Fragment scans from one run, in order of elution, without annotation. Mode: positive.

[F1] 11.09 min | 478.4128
++++ (>50%)	127.1510	389.1877	441.2968
+++ (15-50%)	140.0622	314.2042	315.8781	378.3409	475.2968	475.4009	476.1864

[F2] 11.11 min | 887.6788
++++ (>50%)	455.3124
+++ (15-50%)	456.3175
++ (4-15%)	135.0024	265.9609	362.9186	430.9093	442.8829	469.3058	702.8506	816.5212

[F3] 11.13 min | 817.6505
++++ (>50%)	815.5117
+++ (15-50%)	266.0418	577.5161
++ (4-15%)	160.9759	226.9499	270.9797	455.3172	578.5171	748.4855	751.5145

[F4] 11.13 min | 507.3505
++++ (>50%)	433.7470	437.2337	441.3012	505.3156
+++ (15-50%)	133.0872	147.0800	188.1002	300.9695	374.8730	487.5019

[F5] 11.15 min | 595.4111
++++ (>50%)	112.8568	226.9521	321.8641	525.2899	526.2972	547.2637	557.2976	585.3826	593.3135	593.4308

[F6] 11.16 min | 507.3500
++++ (>50%)	259.1137	265.9612	304.9672	371.1776	437.2360	441.2946	442.3067	460.2573	504.3350	505.3524

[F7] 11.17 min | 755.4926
++++ (>50%)	711.3795	712.3822
+++ (15-50%)	710.3829	713.3820
++ (4-15%)	184.0739	656.3326	695.3477	696.3514	714.3837
+ (<4%)	713.4722

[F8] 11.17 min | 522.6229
++++ (>50%)	455.3172
+++ (15-50%)	108.0788	186.0727	186.2002	289.9068	336.1179	340.1423	381.3224	439.1608	465.9089

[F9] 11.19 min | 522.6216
++++ (>50%)	455.3115
+++ (15-50%)	210.1099	247.1518	319.2774	398.2071	417.2688	503.3322	504.3011	518.1336	519.5340

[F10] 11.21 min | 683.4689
++++ (>50%)	616.4915	664.4328	681.3860
+++ (15-50%)	265.2568	297.2733	325.8883	495.2941	497.2620	662.4393	680.8364

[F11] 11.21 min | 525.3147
++++ (>50%)	455.3148	522.6031	523.6058
+++ (15-50%)	184.8875	243.1147	341.1811	342.0452	381.3374	522.8089	523.4975

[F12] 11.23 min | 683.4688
++++ (>50%)	613.3444	664.4495	681.4523
+++ (15-50%)	239.0898	269.2188	341.1891	479.2477	590.4483	680.4453	681.5959

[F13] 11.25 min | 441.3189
++++ (>50%)	438.2405
+++ (15-50%)	145.1246	243.7543	265.9644	269.0389	295.1196	315.1530	379.2812	389.2262	439.7717

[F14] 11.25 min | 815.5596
++++ (>50%)	226.9522	266.0399
+++ (15-50%)	117.9951	327.2259	455.3047	533.2692	577.5283	718.8027	748.4919	766.7582

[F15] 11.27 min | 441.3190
++++ (>50%)	438.2397	439.2420
+++ (15-50%)	90.9749	216.7844	258.1507	262.1363	307.9962	396.4232	399.2525	438.4086

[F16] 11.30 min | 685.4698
++++ (>50%)	683.4339
++ (4-15%)	220.1017	226.9523	313.0949	327.0725	496.2798	547.4685	568.5673	598.2835	683.3664

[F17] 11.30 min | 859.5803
++++ (>50%)	441.2952
+++ (15-50%)	177.0368	198.9813	226.9465	315.0095	362.9286	707.6739	748.4711	855.6328	857.5411

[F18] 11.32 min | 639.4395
++++ (>50%)	158.9628	162.0481	170.0907	184.8914	226.9596	261.1227	310.1229	310.3146	593.6011	637.4039

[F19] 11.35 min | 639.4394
++++ (>50%)	526.2991	569.3194
+++ (15-50%)	137.1339	185.0776	215.0878	246.1112	329.2675	571.3572	575.3925	637.4052

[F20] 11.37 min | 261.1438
++++ (>50%)	175.0611	259.1144
+++ (15-50%)	139.9891	148.9098	184.0725	206.1236	206.7553	215.1391	219.0367	259.2155

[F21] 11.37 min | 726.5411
++++ (>50%)	563.5011	589.5203	685.4396
+++ (15-50%)	120.9647	158.9653	164.0081	564.5132	585.4879	590.5186	687.4338

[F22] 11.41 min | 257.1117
++++ (>50%)	116.9215	129.9863	175.0593	194.7812	222.1871	222.8638	239.1479	240.1217	255.1133	255.1801

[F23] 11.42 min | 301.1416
++++ (>50%)	56.9866	172.1128	174.8671	197.0648	212.0993	256.2842	283.1714	284.2908	299.1128	299.1913

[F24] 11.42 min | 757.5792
++++ (>50%)	712.3819
+++ (15-50%)	226.9508	713.3890	755.4544
++ (4-15%)	164.0057	430.9052	640.2822	711.3766	714.3856	755.5272

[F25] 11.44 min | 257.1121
++++ (>50%)	106.8745	156.0844	171.0941	175.0625	177.0607	186.0515	199.9610	212.8016	224.1463	230.0890

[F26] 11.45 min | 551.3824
++++ (>50%)	481.2603	482.2662
+++ (15-50%)	156.0692	424.4579	465.2456	467.1695	482.3594	548.8677	549.1381	549.2993

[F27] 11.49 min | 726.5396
++++ (>50%)	589.5148
+++ (15-50%)	120.9643	563.4996	585.4808	590.5211	685.4328	686.4382
++ (4-15%)	129.9930	362.9282	564.5089

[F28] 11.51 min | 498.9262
++++ (>50%)	226.9517
+++ (15-50%)	158.9623	294.9350	362.9286	497.2585
++ (4-15%)	197.9791	225.7512	227.9565	455.3144	456.3116

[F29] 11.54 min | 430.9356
++++ (>50%)	226.9515
+++ (15-50%)	158.9645	429.3174
++ (4-15%)	44.9042	226.2418	294.9302	320.8730	362.9319	364.0702	429.1753

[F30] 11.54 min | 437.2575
++++ (>50%)	133.0942	149.0216	177.1000	184.9023	283.2083	315.7826	347.1651	363.1938	369.2515	434.3399

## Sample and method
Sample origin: Pseudomonas
MS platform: maXis
Study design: Pseudomonas isolates from human cystic fibrosis lungs were cultured and extracted with ethyl acetate or methanol for metabolomics. Controls are solvent or medium blanks. The design compares extraction solvents across isolates.
Preparation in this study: Bacterial cultures extracted with ethyl acetate or methanol; LC-MS on a maXis qTOF.
Extract: ethyl acetate
Dataset: Pseudomonas Isolates HumanLung CF
Repository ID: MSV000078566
